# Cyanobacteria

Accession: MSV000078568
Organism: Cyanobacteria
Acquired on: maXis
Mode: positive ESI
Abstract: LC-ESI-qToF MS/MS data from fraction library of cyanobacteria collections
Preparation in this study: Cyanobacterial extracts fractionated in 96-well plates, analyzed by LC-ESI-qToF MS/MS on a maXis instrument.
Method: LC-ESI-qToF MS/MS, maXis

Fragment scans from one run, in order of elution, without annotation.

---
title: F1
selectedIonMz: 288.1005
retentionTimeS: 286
peakList:
  131.094: 27
  135.121: 22
  139.135: 100
  140.106: 21
  140.140: 22
  159.165: 21
  172.113: 30
  179.131: 30
  183.134: 47
  195.104: 21
  244.072: 30
  251.197: 62
  260.069: 44
  286.309: 39

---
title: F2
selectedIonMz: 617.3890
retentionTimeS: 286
peakList:
  159.039: 24
  187.037: 10
  215.097: 9
  216.112: 9
  244.081: 10
  257.110: 22
  261.094: 12
  305.220: 10
  328.158: 11
  330.173: 14
  331.183: 100
  331.313: 11
  332.186: 18
  333.199: 16

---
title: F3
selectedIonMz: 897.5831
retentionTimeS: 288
peakList:
  211.061: 22
  229.073: 17
  239.094: 59
  257.102: 38
  307.155: 100
  308.167: 19
  309.164: 24
  325.166: 56
  331.181: 25
  344.188: 19
  439.236: 17
  507.294: 29
  611.381: 87
  612.380: 37

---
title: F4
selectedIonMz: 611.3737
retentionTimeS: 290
peakList:
  211.062: 73
  215.058: 12
  229.072: 52
  239.093: 26
  257.104: 16
  289.151: 13
  307.156: 86
  308.158: 21
  325.166: 100
  326.172: 14
  343.178: 44
  344.181: 22
  383.170: 13
  479.263: 14

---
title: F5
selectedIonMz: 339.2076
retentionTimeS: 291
peakList:
  115.051: 8
  167.101: 9
  207.098: 100
  208.104: 8
  211.056: 13
  213.108: 23
  230.074: 7
  233.055: 8
  263.158: 8
  291.191: 28
  292.238: 7
  307.157: 7
  309.212: 8
  339.209: 13

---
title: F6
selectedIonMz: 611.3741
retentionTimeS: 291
peakList:
  211.062: 77
  229.073: 28
  239.095: 8
  247.083: 9
  275.126: 9
  307.156: 69
  308.157: 16
  323.148: 8
  325.166: 100
  326.172: 10
  343.178: 12
  383.170: 16
  479.267: 11
  611.379: 8

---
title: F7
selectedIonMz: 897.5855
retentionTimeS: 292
peakList:
  211.062: 88
  212.065: 13
  229.072: 40
  307.156: 100
  308.159: 15
  325.167: 66
  331.183: 22
  343.176: 17
  383.172: 21
  479.265: 31
  480.267: 10
  611.382: 90
  612.384: 37
  613.390: 13

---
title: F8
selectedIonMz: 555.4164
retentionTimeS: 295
peakList:
  91.052: 13
  107.080: 11
  109.098: 12
  155.107: 22
  215.176: 13
  233.190: 12
  236.207: 14
  251.200: 71
  252.200: 17
  269.207: 21
  291.188: 86
  423.293: 12
  521.419: 11
  555.422: 100

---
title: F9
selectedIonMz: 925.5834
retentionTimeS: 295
peakList:
  203.063: 10
  205.077: 16
  313.175: 30
  314.176: 12
  331.183: 34
  332.185: 10
  353.165: 26
  355.180: 10
  464.282: 10
  611.377: 13
  639.378: 100
  640.383: 28
  641.392: 18
  922.007: 14

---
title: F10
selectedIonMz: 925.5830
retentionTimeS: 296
peakList:
  211.059: 16
  217.079: 14
  223.063: 16
  229.078: 31
  313.171: 71
  331.182: 58
  332.185: 15
  353.164: 69
  355.182: 26
  639.378: 100
  640.381: 80
  641.394: 19
  922.011: 44
  923.016: 14

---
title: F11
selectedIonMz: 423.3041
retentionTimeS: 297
peakList:
  133.101: 14
  147.114: 17
  155.105: 71
  163.110: 14
  215.182: 13
  223.205: 13
  235.207: 22
  251.200: 13
  387.283: 26
  389.304: 15
  405.296: 62
  406.306: 19
  407.310: 30
  423.308: 100

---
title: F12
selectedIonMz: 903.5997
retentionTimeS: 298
peakList:
  211.061: 5
  217.078: 17
  229.079: 35
  230.081: 7
  307.158: 9
  311.149: 6
  313.173: 38
  314.176: 8
  331.184: 100
  332.186: 15
  617.399: 42
  618.399: 19
  619.404: 6
  621.365: 7

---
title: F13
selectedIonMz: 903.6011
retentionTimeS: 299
peakList:
  211.062: 5
  217.079: 14
  229.079: 40
  230.082: 5
  307.157: 7
  308.158: 4
  313.173: 31
  314.176: 11
  331.184: 100
  332.186: 17
  617.398: 47
  618.401: 13
  619.401: 6
  621.368: 8

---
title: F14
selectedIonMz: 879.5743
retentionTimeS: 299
peakList:
  195.085: 29
  307.154: 100
  308.157: 14
  313.172: 55
  325.168: 66
  343.176: 25
  367.195: 23
  463.283: 33
  479.266: 54
  575.359: 27
  593.371: 69
  594.381: 30
  595.379: 17
  599.388: 34

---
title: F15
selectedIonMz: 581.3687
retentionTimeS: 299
peakList:
  207.096: 17
  208.099: 6
  211.063: 5
  235.205: 10
  251.201: 8
  291.191: 100
  292.194: 80
  293.204: 25
  294.192: 7
  297.086: 6
  309.202: 34
  310.207: 11
  313.171: 22
  325.167: 10

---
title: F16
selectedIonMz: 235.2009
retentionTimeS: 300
peakList:
  95.084: 12
  105.070: 12
  119.085: 17
  123.116: 12
  133.100: 50
  135.114: 20
  137.096: 13
  137.130: 13
  145.099: 14
  191.181: 16
  217.194: 90
  218.193: 20
  233.190: 12
  235.203: 100

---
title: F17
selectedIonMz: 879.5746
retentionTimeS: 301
peakList:
  196.086: 17
  213.094: 17
  291.178: 29
  307.156: 78
  313.172: 100
  325.166: 41
  343.180: 20
  367.196: 26
  479.268: 25
  575.364: 27
  593.374: 57
  594.376: 21
  595.364: 19
  599.390: 19

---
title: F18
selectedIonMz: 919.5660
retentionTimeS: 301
peakList:
  211.061: 52
  229.074: 50
  307.156: 50
  313.172: 64
  325.166: 60
  331.159: 36
  347.155: 60
  349.167: 41
  353.164: 29
  405.156: 26
  633.368: 79
  634.370: 44
  635.373: 30
  639.379: 100

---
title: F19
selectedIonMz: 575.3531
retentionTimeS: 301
peakList:
  207.099: 6
  287.159: 6
  291.191: 100
  292.194: 14
  293.203: 3
  309.202: 13

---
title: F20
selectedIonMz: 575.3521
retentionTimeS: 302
peakList:
  156.114: 6
  189.119: 6
  207.099: 24
  215.084: 7
  257.099: 6
  269.213: 6
  287.161: 25
  289.150: 7
  291.191: 100
  292.191: 23
  293.206: 24
  309.201: 40
  325.153: 6
  429.200: 6

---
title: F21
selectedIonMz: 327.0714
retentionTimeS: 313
peakList:
  152.060: 100
  171.079: 56
  175.020: 56
  211.059: 55
  215.024: 81
  233.149: 48
  241.248: 53
  251.042: 89
  252.120: 46
  267.267: 52
  286.278: 49
  295.288: 46
  307.154: 74
  311.213: 85

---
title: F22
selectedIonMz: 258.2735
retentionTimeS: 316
peakList:
  110.981: 6
  136.969: 5
  145.061: 6
  159.107: 6
  168.037: 5
  179.965: 7
  186.996: 7
  200.940: 7
  219.099: 6
  219.995: 6
  236.097: 7
  248.947: 7
  256.266: 9
  258.277: 100

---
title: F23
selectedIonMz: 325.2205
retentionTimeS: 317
peakList:
  52.947: 8
  123.075: 8
  148.076: 20
  169.026: 8
  176.103: 29
  177.111: 13
  211.063: 8
  218.104: 8
  281.163: 100
  282.165: 43
  296.189: 25
  297.193: 18
  305.235: 8
  307.157: 11

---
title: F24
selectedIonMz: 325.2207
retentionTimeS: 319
peakList:
  101.002: 6
  120.075: 6
  148.075: 9
  149.842: 6
  176.105: 23
  245.187: 6
  249.142: 11
  253.129: 8
  265.150: 7
  281.161: 100
  281.328: 6
  282.167: 15
  283.170: 14
  296.182: 8

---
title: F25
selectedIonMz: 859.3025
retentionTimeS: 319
peakList:
  109.064: 6
  396.236: 6
  440.999: 6
  441.148: 100
  442.159: 27
  443.154: 10
  512.797: 6
  513.247: 7
  513.766: 6
  575.262: 6
  593.177: 7
  656.171: 6
  673.801: 6
  780.406: 7

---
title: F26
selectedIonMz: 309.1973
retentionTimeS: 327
peakList:
  135.001: 4
  165.049: 6
  169.013: 4
  179.066: 100
  179.109: 4
  180.070: 12
  191.139: 21
  193.117: 4
  207.098: 10
  220.087: 5
  233.967: 4
  283.169: 4
  291.192: 6
  292.201: 5

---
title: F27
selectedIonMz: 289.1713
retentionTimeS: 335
peakList:
  95.088: 62
  118.071: 56
  137.128: 57
  145.107: 60
  170.957: 60
  197.057: 69
  211.068: 59
  211.969: 60
  271.206: 65
  286.277: 67
  286.310: 78
  287.111: 84
  287.170: 59
  287.311: 100

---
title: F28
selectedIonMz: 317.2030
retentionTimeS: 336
peakList:
  149.099: 23
  159.112: 33
  193.126: 21
  213.098: 25
  214.921: 22
  215.182: 58
  225.172: 21
  253.194: 29
  257.160: 25
  271.204: 26
  299.197: 31
  315.106: 39
  315.186: 31
  315.225: 100

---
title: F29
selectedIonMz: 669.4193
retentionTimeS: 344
peakList:
  217.073: 10
  233.101: 10
  247.127: 13
  248.135: 10
  305.179: 10
  317.211: 15
  321.173: 12
  335.218: 30
  336.219: 11
  339.188: 16
  355.180: 10
  357.200: 100
  358.206: 33
  365.131: 13

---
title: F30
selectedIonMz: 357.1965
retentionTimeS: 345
peakList:
  93.951: 11
  105.034: 9
  163.072: 26
  177.127: 10
  277.221: 12
  286.149: 10
  312.208: 13
  323.194: 10
  337.200: 10
  339.194: 25
  340.194: 11
  351.185: 14
  355.272: 23
  357.201: 100
